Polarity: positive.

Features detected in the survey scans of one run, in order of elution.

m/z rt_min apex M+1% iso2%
590.357 8.13 3.3e3 33 -
778.536 8.14 2.0e4 35 -
380.208 8.14 1.7e4 22 41
818.594 8.14 9.1e3 41 -
666.478 8.14 8.2e3 32 -
774.535 8.14 7.9e3 31 -
580.219 8.14 5.7e3 31 -
584.403 8.14 5.5e3 51 -
441.298 8.14 3.9e3 - -
363.282 8.14 3.9e3 - -
586.422 8.14 3.8e3 - -
828.548 8.14 2.4e4 - -
473.487 8.14 2.3e4 - -
835.660 8.14 2.2e4 50 -
796.588 8.14 2.1e4 - -
625.390 8.14 2.0e4 33 8
511.219 8.14 1.9e4 20 9
782.845 8.14 1.8e4 - -
681.573 8.14 1.6e4 45 -
753.578 8.14 1.6e4 - -
850.550 8.14 1.5e4 43 18
740.555 8.14 1.4e4 - -
830.559 8.14 1.4e4 - -
816.578 8.14 1.3e4 39 -
752.532 8.14 1.3e4 - -
802.533 8.14 1.3e4 - -
301.075 8.14 1.1e4 - -
876.568 8.14 1.0e4 40 53
725.830 8.14 9.6e3 - -
437.195 8.14 9.3e3 - -
112.999 8.14 9.2e3 - -
742.549 8.14 8.3e3 - -
378.209 8.14 7.9e3 20 -
631.217 8.14 7.4e3 35 -
463.213 8.14 7.4e3 19 -
247.241 8.14 7.2e3 - -
848.540 8.14 6.7e3 34 -
824.551 8.14 6.4e3 - -
808.867 8.14 6.4e3 - -
860.613 8.14 6.4e3 54 23
537.215 8.14 6.4e3 - -
739.566 8.14 6.2e3 - -
337.103 8.14 6.1e3 - -
713.441 8.14 5.7e3 41 -
854.559 8.14 4.8e3 35 30
670.419 8.14 4.1e3 - -
643.255 8.14 4.1e3 29 -
363.288 8.14 3.9e3 - -
479.266 8.14 3.6e3 - -
759.599 8.14 3.5e3 - -
485.197 8.14 3.4e3 - -
413.266 8.15 2.3e4 25 -
361.234 8.15 2.0e4 - -
794.594 8.15 1.7e4 36 -
790.559 8.15 1.2e4 35 46
494.316 8.15 9.3e3 - -
798.536 8.15 7.3e3 - -
702.550 8.15 4.8e3 - -
803.516 8.15 3.8e3 - -
557.218 8.15 3.8e3 - -
729.581 8.15 3.6e3 - -
465.239 8.15 3.2e3 - -
651.564 8.15 1.0e4 39 11
701.557 8.15 5.6e3 - -
349.183 8.15 4.5e3 - -
218.151 8.15 3.5e3 - -
582.368 8.17 9.0e3 - -
359.241 8.17 7.0e3 - -
719.626 8.18 5.6e3 52 -
471.335 8.18 3.9e3 - -
165.990 8.18 3.5e3 - -
697.260 8.18 5.6e3 32 -
158.155 8.18 4.1e3 - -
136.021 8.19 5.8e3 - -
199.187 8.19 9.0e3 - -
365.301 8.19 8.3e3 - -
512.502 8.20 6.1e3 37 -
197.173 8.20 2.4e4 - -
759.569 8.20 6.2e3 - -
220.026 8.21 4.7e3 - -
516.380 8.21 3.6e3 - -
354.283 8.22 7.4e3 - -
350.280 8.22 3.5e3 - -
383.203 8.22 1.4e4 - -
494.566 8.22 1.4e4 33 -
734.566 8.22 8.2e3 - -
351.286 8.22 6.1e3 - -
421.233 8.22 3.9e3 - -
158.153 8.22 3.5e3 - -
199.036 8.23 6.6e3 - -
445.338 8.23 4.5e3 - -
471.332 8.23 4.0e3 - -
280.098 8.23 4.6e3 - -
399.250 8.23 4.3e3 - -
248.055 8.23 3.8e3 - -
220.023 8.24 4.5e3 - -
218.151 8.24 3.7e3 - -
194.153 8.25 1.8e4 - -
357.137 8.25 8.0e3 - -
236.070 8.25 6.2e3 - -
341.302 8.25 5.6e3 - -
568.565 8.26 4.3e3 33 -
796.600 8.27 3.3e3 - -
247.167 8.28 5.2e3 - -
280.095 8.28 4.9e3 - -
610.577 8.29 5.2e3 - -
516.387 8.29 4.6e3 - -
336.325 8.29 5.6e3 - -
568.424 8.31 7.9e3 41 -
149.082 8.31 6.0e3 - -
445.331 8.31 4.0e3 - -
384.307 8.31 3.6e3 - -
230.141 8.32 3.9e3 - -
460.270 8.32 3.7e3 - -
428.335 8.32 7.9e3 - -
163.096 8.33 4.2e3 - -
284.295 8.35 5.4e3 - -
247.167 8.35 5.1e3 - -
220.026 8.36 5.5e3 18 -
425.214 8.36 1.5e4 23 -
312.090 8.37 5.6e3 19 -
746.598 8.37 4.9e3 47 -
381.296 8.37 4.4e3 - -
726.558 8.37 8.8e3 - -
582.370 8.37 3.7e3 - -
445.337 8.37 3.4e3 - -
534.390 8.37 3.3e3 - -
685.433 8.38 1.3e4 43 11
371.100 8.38 6.0e3 30 29
236.070 8.38 6.0e3 - -
355.067 8.38 5.5e3 35 -
633.147 8.39 1.1e4 50 45
355.071 8.39 5.4e3 - -
248.055 8.40 4.6e3 - -
177.112 8.41 3.2e3 - -
768.581 8.41 3.9e3 - -
522.595 8.42 1.6e4 39 8
299.139 8.42 1.4e4 20 -
585.267 8.42 5.9e3 29 -
584.259 8.42 5.3e3 - -
607.251 8.42 4.5e3 33 -
820.610 8.43 3.5e3 45 27
384.312 8.43 3.2e3 - -
828.538 8.43 3.6e3 - -
708.504 8.44 2.0e4 46 -
663.452 8.44 1.8e4 - -
280.098 8.44 5.4e3 - -
776.583 8.45 6.6e3 - -
781.549 8.45 6.5e3 - -
247.167 8.45 6.2e3 - -
665.469 8.46 5.1e3 - -
230.141 8.46 4.1e3 - -
737.514 8.46 5.2e3 43 -
732.557 8.47 1.7e4 35 -
415.334 8.47 4.4e3 - -
567.380 8.47 2.3e4 26 7
220.026 8.47 5.6e3 - -
190.107 8.47 3.8e3 - -
688.534 8.48 2.0e4 40 10
693.488 8.48 1.1e4 37 9
177.115 8.48 3.3e3 - -
638.609 8.49 3.8e3 48 -
644.508 8.50 2.3e4 36 8
649.464 8.50 1.7e4 35 8
312.330 8.51 1.2e4 - -
167.993 8.51 7.1e3 - -
316.929 8.51 5.4e3 - -
416.232 8.51 3.2e3 - -
600.483 8.51 2.4e4 32 7
229.139 8.51 1.1e4 - -
628.516 8.51 5.2e3 34 -
471.333 8.51 4.2e3 - -
556.458 8.52 2.1e4 - -
584.489 8.52 8.2e3 38 -
512.428 8.52 8.0e3 34 -
427.303 8.52 6.9e3 - -
271.154 8.52 3.9e3 - -
540.463 8.52 1.0e4 31 8
236.073 8.52 6.3e3 - -
415.219 8.52 4.7e3 - -
756.543 8.53 4.5e3 - -
218.151 8.53 3.5e3 - -
229.142 8.53 1.0e4 - -
428.333 8.54 6.1e3 38 -
163.098 8.54 4.6e3 - -
189.113 8.54 4.6e3 - -
516.387 8.54 3.6e3 - -
177.116 8.54 3.3e3 - -
217.104 8.55 1.2e4 - -
136.022 8.55 5.7e3 - -
236.070 8.57 6.0e3 - -
248.059 8.58 4.3e3 - -
235.043 8.58 3.3e3 - -
165.113 8.58 5.2e3 - -
158.964 8.58 3.3e3 - -
429.241 8.59 1.1e4 26 12
177.111 8.59 3.3e3 - -
371.249 8.59 3.2e3 - -
149.023 8.59 2.0e4 - -
121.028 8.59 5.1e3 - -
